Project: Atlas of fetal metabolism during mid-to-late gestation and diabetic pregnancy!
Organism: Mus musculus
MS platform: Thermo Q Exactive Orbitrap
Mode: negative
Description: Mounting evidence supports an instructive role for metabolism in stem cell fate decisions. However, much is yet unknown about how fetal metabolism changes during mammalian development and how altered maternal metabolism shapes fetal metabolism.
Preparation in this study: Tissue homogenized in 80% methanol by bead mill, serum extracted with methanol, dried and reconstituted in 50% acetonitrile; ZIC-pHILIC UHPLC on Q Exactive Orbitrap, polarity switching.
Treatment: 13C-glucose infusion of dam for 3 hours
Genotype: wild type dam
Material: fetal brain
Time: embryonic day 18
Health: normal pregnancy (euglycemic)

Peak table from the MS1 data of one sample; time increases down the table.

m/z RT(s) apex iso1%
390.1320 288 1.2e4 -
224.0911 288 1.1e4 -
150.0377 291 1.8e5 -
116.0335 291 1.7e5 -
126.0179 291 1.5e5 11
390.1134 291 1.0e5 26
322.0070 291 9.4e4 -
188.0346 291 7.3e4 -
182.9542 291 7.3e4 -
319.0750 291 5.2e4 -
337.0858 291 3.9e4 -
100.0386 291 3.9e4 -
149.0539 291 3.7e4 -
148.0219 291 3.6e4 -
289.0539 291 3.5e4 -
232.0245 291 3.1e4 -
168.0260 291 3.1e4 -
283.1316 291 2.9e4 -
359.1296 291 2.9e4 -
231.0218 291 2.7e4 -
166.0451 291 2.3e4 -
234.0966 291 2.0e4 -
147.0411 291 2.0e4 -
287.1233 291 2.0e4 -
325.1122 291 1.9e4 -
209.0398 291 1.8e4 -
137.0226 291 1.7e4 -
215.1021 291 1.7e4 -
184.0963 291 1.6e4 -
117.0733 291 1.4e4 -
154.0603 291 1.2e4 -
74.0231 295 9.8e4 -
210.0424 295 6.5e4 -
320.0091 295 4.6e4 -
478.1585 295 3.6e4 -
104.0336 295 3.4e4 -
182.0110 295 2.9e4 -
148.0626 295 2.7e4 -
357.1318 295 2.6e4 -
384.1503 295 2.3e4 -
293.0973 295 2.2e4 -
266.0879 295 2.0e4 -
182.9802 295 2.0e4 -
139.0130 295 1.8e4 -
244.1175 295 1.8e4 -
191.0842 295 1.7e4 -
268.0690 295 1.6e4 -
260.1276 295 1.4e4 -
329.1223 295 1.2e4 -
140.9845 298 3.9e4 -
126.9032 298 3.7e4 -
176.0004 298 3.6e4 -
148.0356 298 3.0e4 -
216.0974 298 2.8e4 -
209.0222 298 2.4e4 -
134.0263 298 2.3e4 -
270.0821 298 1.7e4 -
406.1961 298 1.7e4 -
414.1681 301 1.8e5 18
203.0657 301 1.6e5 11
320.1596 301 9.3e4 16
192.0315 301 9.0e4 -
369.0588 301 7.3e4 -
168.0396 301 2.2e4 -
219.0967 301 1.7e4 -
120.0366 301 1.7e4 -
100.0022 301 1.3e4 -
336.0769 304 7.4e4 -
298.9549 304 6.8e4 -
122.9740 304 6.0e4 -
429.1516 304 5.7e4 -
404.1653 304 3.6e4 -
185.0201 304 3.5e4 -
241.0369 304 3.3e4 -
407.1702 304 3.2e4 -
392.1238 304 3.2e4 -
351.0622 304 3.1e4 -
393.0683 304 3.1e4 -
125.9891 304 2.7e4 -
146.9715 304 2.6e4 -
320.0602 304 2.5e4 -
367.1158 304 2.1e4 -
359.0740 304 2.0e4 -
142.0644 304 1.7e4 -
340.1281 304 1.6e4 -
206.0757 304 1.6e4 -
640.2390 304 1.5e4 -
377.0458 304 1.4e4 -
229.0700 304 1.2e4 -
186.9639 304 1.2e4 -
230.1018 307 1.7e5 14
155.0443 307 9.2e4 -
225.0538 307 8.2e4 -
264.0864 307 4.8e4 -
299.0061 307 4.5e4 -
265.0556 307 4.3e4 -
199.0072 307 3.8e4 -
315.0372 307 3.5e4 -
180.0319 307 3.5e4 -
436.1498 307 3.1e4 -
116.0487 307 3.1e4 -
125.0049 307 2.9e4 -
346.0884 307 2.6e4 -
203.0709 307 2.4e4 -
457.1538 307 2.2e4 -
204.0782 307 2.0e4 -
373.0007 310 1.8e5 13
137.0338 310 1.7e5 -
389.0832 310 1.2e5 -
425.1072 310 9.7e4 -
315.0010 310 8.4e4 -
199.0658 310 6.4e4 -
259.1285 310 6.4e4 -
338.0713 310 6.3e4 -
467.1157 310 5.8e4 -
325.0344 310 5.2e4 -
373.0519 310 5.1e4 -
154.0490 310 4.7e4 -
347.0161 310 4.7e4 -
337.0781 310 4.6e4 -
380.9865 310 3.1e4 -
346.0795 310 2.7e4 -
403.1094 310 2.5e4 -
411.0286 310 2.3e4 -
203.1107 310 2.1e4 -
636.1939 310 1.8e4 -
203.0474 310 1.6e4 -
141.0651 310 1.5e4 -
122.0229 310 1.4e4 -
450.9773 310 1.4e4 -
132.0284 310 1.2e4 -
221.0585 310 1.1e4 -
410.1231 314 1.9e5 -
317.0164 314 1.3e5 -
303.0097 314 7.2e4 -
422.1414 314 4.5e4 -
225.0323 314 4.0e4 -
80.9726 314 3.3e4 -
293.1128 314 2.7e4 -
302.0133 314 2.3e4 -
171.0395 314 2.1e4 -
348.0951 314 2.1e4 -
447.0894 314 2.1e4 -
129.0111 314 2.0e4 -
421.0623 317 1.3e5 -
390.0780 317 7.3e4 -
420.1254 317 5.0e4 -
199.1110 317 4.3e4 -
265.0080 317 4.3e4 -
381.0651 317 3.3e4 -
443.0439 317 2.2e4 -
326.9821 317 1.8e4 -
78.9569 317 1.5e4 -
127.0131 317 1.4e4 -
155.0696 317 1.2e4 -
372.9686 320 1.2e5 -
157.0236 320 5.5e4 -
121.0489 320 5.2e4 -
442.1205 320 4.1e4 -
391.0307 320 4.0e4 -
388.0790 320 3.9e4 -
414.1232 320 3.6e4 -
261.0107 320 3.5e4 -
371.9723 320 3.1e4 -
191.0539 320 3.1e4 -
363.1041 320 2.8e4 -
158.0271 320 2.7e4 -
113.0339 320 2.3e4 -
632.1487 320 2.2e4 -
236.9919 320 2.1e4 -
261.0045 320 2.1e4 -
230.9846 320 1.4e4 -
222.0965 323 8.4e4 -
212.9999 323 6.5e4 -
402.1052 323 4.3e4 -
413.0444 323 4.0e4 -
363.0724 323 3.8e4 -
199.0702 323 2.2e4 -
228.0862 323 2.0e4 -
166.0599 323 2.0e4 -
217.0144 323 1.8e4 -
109.0389 323 1.8e4 -
392.1652 323 1.6e4 -
275.0007 323 1.6e4 -
216.0132 323 1.5e4 -
193.1062 323 1.4e4 -
146.0804 326 1.6e5 -
171.0645 326 1.3e5 -
293.9956 326 8.0e4 -
351.0691 326 8.0e4 -
159.0278 326 4.9e4 -
184.9661 326 4.6e4 -
187.0956 326 4.4e4 -
110.0342 326 3.5e4 -
433.1913 326 3.1e4 -
191.0296 326 3.0e4 -
277.0232 326 2.4e4 -
190.9818 326 2.2e4 -
326.0586 326 2.0e4 -
190.9979 326 2.0e4 -
252.9926 326 1.7e4 -
382.0323 326 1.4e4 -
443.1046 330 1.6e5 18
343.0512 330 9.7e4 -
264.0588 330 6.2e4 -
191.0462 330 5.8e4 -
453.1634 330 4.4e4 -
125.0337 330 4.1e4 -
171.0758 330 3.8e4 -
191.0367 330 3.8e4 -
190.9472 330 3.7e4 -
129.0124 330 3.5e4 -
81.0441 330 2.9e4 -
279.0970 330 2.7e4 -
182.9792 330 2.6e4 -
129.0216 330 2.5e4 -
158.0442 330 2.3e4 -
362.1117 330 2.3e4 -
308.0973 330 2.1e4 -
94.9904 330 2.1e4 -
243.0734 330 2.0e4 -
236.1721 330 1.9e4 -
304.0509 330 1.8e4 -
305.0794 330 1.7e4 -
236.0584 330 1.7e4 -
475.1449 330 1.6e4 -
365.0818 330 1.5e4 -
373.9694 330 1.5e4 -
129.0240 330 1.3e4 -
206.0652 330 1.3e4 -
94.9820 330 9.8e3 -
435.0866 333 1.2e5 16
250.0706 333 7.8e4 -
191.0251 333 5.4e4 -
412.1073 333 4.4e4 -
376.1160 333 3.7e4 -
395.0933 333 3.5e4 -
345.0206 333 2.5e4 -
191.0023 333 2.0e4 -
364.0823 333 1.6e4 -
143.0107 333 1.1e4 -
177.0904 333 9.7e3 -
175.0707 336 5.6e4 -
148.0611 336 5.6e4 -
454.1474 336 4.5e4 -
433.1201 336 3.5e4 -
116.0836 336 3.1e4 -
192.0863 336 2.6e4 -
239.5651 336 2.6e4 -
327.0428 336 2.5e4 -
116.0735 336 2.4e4 -
223.0265 336 1.9e4 -
338.1074 336 1.9e4 -
152.0214 336 1.9e4 -
305.0352 336 1.8e4 -
325.0403 336 1.6e4 -
298.9118 336 1.5e4 -
336.1183 336 1.4e4 -
425.1027 339 9.2e4 -
265.0428 339 7.4e4 -
302.1340 339 4.3e4 -
150.0403 339 3.7e4 -
129.0368 339 2.8e4 -
455.0949 339 2.4e4 -
384.0948 339 2.4e4 -
487.1287 339 2.2e4 -
128.9782 339 2.1e4 -
290.0277 339 2.1e4 -
116.0363 339 2.1e4 -
433.0711 339 2.0e4 -
280.1034 339 1.9e4 -
194.9896 339 1.8e4 -
208.0684 339 1.8e4 -
355.0960 339 1.6e4 -
244.0578 339 1.4e4 -
174.9761 339 1.4e4 -
168.0623 339 1.2e4 -
140.9636 339 1.1e4 -
784.1459 342 1.0e5 35
240.0531 342 7.9e4 -
371.0809 342 4.9e4 -
391.5691 342 4.8e4 -
417.0765 342 2.7e4 -
140.9763 342 1.8e4 -
255.0584 342 1.7e4 -
306.0561 342 1.4e4 -
173.9559 342 1.3e4 -
105.0176 346 1.4e5 -
143.0444 346 1.1e5 -
182.9541 346 7.2e4 -
184.9662 346 4.8e4 -
360.1029 346 3.3e4 -
423.0873 346 3.2e4 -
94.9913 346 2.6e4 -
341.0705 346 2.5e4 -
191.0897 346 2.4e4 -
246.1080 346 1.8e4 -
421.1660 346 1.4e4 -
165.0750 349 1.6e5 -
365.0340 349 9.5e4 -
296.0719 349 4.7e4 -
145.0600 349 3.8e4 -
177.0389 349 3.7e4 -
283.0769 349 2.0e4 -
108.0276 349 2.0e4 -
295.9945 349 1.8e4 -
154.9455 349 1.7e4 -
127.9972 349 1.6e4 -
363.0190 349 1.6e4 -
302.0531 349 1.6e4 -
201.0862 349 1.4e4 -
179.0333 349 1.3e4 -
236.0033 352 7.8e4 -
254.0324 352 7.3e4 -
182.9369 352 5.2e4 -
347.0237 352 4.1e4 -
114.0674 352 3.6e4 -
305.0609 352 3.3e4 -
205.0811 352 3.1e4 -
189.0748 352 2.9e4 -
253.0298 352 2.2e4 -
172.0450 352 1.8e4 -
232.0634 352 1.8e4 -
184.9527 352 1.8e4 -
232.9229 352 1.5e4 -
88.0387 355 1.2e5 -
131.0444 355 1.2e5 -
216.0859 355 9.0e4 -
187.1070 355 7.6e4 -
212.0216 355 5.9e4 -
114.0407 355 5.5e4 -
414.1495 355 4.9e4 -
222.0424 355 4.8e4 -
114.0585 355 4.1e4 -
180.0376 355 3.6e4 -
190.0054 355 3.3e4 -
602.2386 355 3.2e4 -
138.0212 355 2.9e4 -
421.0758 355 2.4e4 -
406.8999 355 2.4e4 -
215.0545 355 2.3e4 -
379.0134 355 2.1e4 -
334.1001 355 2.0e4 -
308.0113 355 2.0e4 -
162.0391 355 1.8e4 -
342.1320 355 1.7e4 -
236.0225 355 1.7e4 -
235.9521 355 1.6e4 -
391.0899 355 1.5e4 -
603.1446 355 1.5e4 -
313.0024 355 1.5e4 -
382.0323 355 1.4e4 -
300.0377 358 2.0e5 10
354.0810 358 1.6e5 17
354.0299 358 1.5e5 -
252.1074 358 1.2e5 -
594.2070 358 1.1e5 26
405.1020 358 1.1e5 21
399.0943 358 9.6e4 -
413.1340 358 8.9e4 -
361.1384 358 7.9e4 -
117.0643 358 6.8e4 -
586.1754 358 6.8e4 -
229.0465 358 5.1e4 -
392.0576 358 4.7e4 -
371.1074 358 4.2e4 -
142.0491 358 4.1e4 -
166.0162 358 3.9e4 -
217.1175 358 3.6e4 -
332.1332 358 3.5e4 -
401.1541 358 2.9e4 -
277.0847 358 2.8e4 -
215.1021 358 2.7e4 -
220.0810 358 2.7e4 -
377.1541 358 2.7e4 -
178.0527 358 2.6e4 -
118.0676 358 2.6e4 -
317.1101 358 2.3e4 -
376.0629 358 2.2e4 -
181.0609 358 2.1e4 -
394.0731 358 2.1e4 -
232.0922 358 2.1e4 -
616.1887 358 2.0e4 -
241.0926 358 1.9e4 -
336.8966 358 1.9e4 -
307.1129 358 1.6e4 -
86.0230 358 1.5e4 -
115.0508 358 1.5e4 -
252.0644 361 1.4e5 18
334.9895 361 1.0e5 -
239.0020 361 9.5e4 -
242.0395 361 9.0e4 -
135.0224 361 8.4e4 -
316.9791 361 8.0e4 -
135.0454 361 7.8e4 -
348.0850 361 7.8e4 -
227.1020 361 6.4e4 -
429.1488 361 5.8e4 -
135.0695 361 5.4e4 -
114.0679 361 5.1e4 -
